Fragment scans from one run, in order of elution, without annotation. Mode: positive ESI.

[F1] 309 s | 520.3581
++++ above 60% of base peak:
433.287
+++ 25-60%:
434.291
++ 5-25%:
184.054, 417.292, 520.358
+ below 5%:
104.080, 418.295, 435.293, 461.283

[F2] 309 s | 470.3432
++++ above 60% of base peak:
208.101
+++ 25-60%:
162.091, 470.343
++ 5-25%:
70.033, 95.058, 116.045, 136.908, 157.080, 197.115, 199.130, 209.105, 236.133, 337.195, 378.293
+ below 5%:
143.062, 145.078, 163.094, 171.097, 319.183, 424.340, 455.183, 467.303

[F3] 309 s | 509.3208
++++ above 60% of base peak:
449.297
+++ 25-60%:
450.300, 509.321
++ 5-25%:
339.279, 433.288, 451.306, 506.342, 507.304
+ below 5%:
95.057, 98.956, 123.092, 154.987, 173.000, 184.053, 340.284, 409.301, 421.287, 507.340

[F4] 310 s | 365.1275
++++ above 60% of base peak:
365.127
+ below 5%:
105.006, 106.010, 111.017, 129.029, 135.093, 163.054, 164.060, 243.084

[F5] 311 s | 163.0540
++++ above 60% of base peak:
105.007
+++ 25-60%:
77.008
++ 5-25%:
95.020
+ below 5%:
91.024, 106.010, 131.026, 145.040

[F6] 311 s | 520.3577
++++ above 60% of base peak:
184.054, 433.286
+++ 25-60%:
434.291
++ 5-25%:
104.080, 417.290, 520.356
+ below 5%:
86.068, 124.975, 185.057, 236.133, 337.265, 339.277, 418.296, 435.295, 461.281, 504.341

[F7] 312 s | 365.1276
++++ above 60% of base peak:
365.127
++ 5-25%:
243.084
+ below 5%:
71.020, 101.031, 105.006, 111.018, 112.024, 115.047, 129.031, 135.094, 146.042, 153.107, 155.063, 163.053, 165.061, 185.077, 244.085, 347.249, 363.206

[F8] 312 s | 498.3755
++++ above 60% of base peak:
236.134, 498.375
++ 5-25%:
237.137, 409.286, 410.290, 480.364, 481.367, 496.357
+ below 5%:
144.079, 393.291

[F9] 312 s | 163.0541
++++ above 60% of base peak:
105.006
+++ 25-60%:
77.008
++ 5-25%:
95.021
+ below 5%:
106.008

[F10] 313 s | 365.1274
++++ above 60% of base peak:
365.127
++ 5-25%:
243.084
+ below 5%:
83.056, 95.058, 105.007, 107.058, 147.093, 163.053, 164.057, 210.951, 244.085, 268.172, 363.236

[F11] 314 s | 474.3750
++++ above 60% of base peak:
236.134
+++ 25-60%:
474.374
++ 5-25%:
237.138, 456.363
+ below 5%:
144.078, 162.092, 457.367

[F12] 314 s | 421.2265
++++ above 60% of base peak:
321.134, 421.227
+++ 25-60%:
146.959, 221.038
++ 5-25%:
81.039, 95.056, 98.956, 154.988, 203.028, 322.140
+ below 5%:
109.076, 121.075, 123.091, 137.110, 141.068, 147.961, 155.992, 156.992, 222.041, 247.055, 337.196, 419.271

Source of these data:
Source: Aureoboletus mirabilis
Mass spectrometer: impact HD
Study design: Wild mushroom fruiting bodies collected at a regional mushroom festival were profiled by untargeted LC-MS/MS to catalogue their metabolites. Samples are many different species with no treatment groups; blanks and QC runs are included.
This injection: setting: wild collected, mushroom festival, rural; extract: methanol; material: mushroom fruiting body tissue
Dataset: Mount Pisgah Mushrooms 2019 Samples
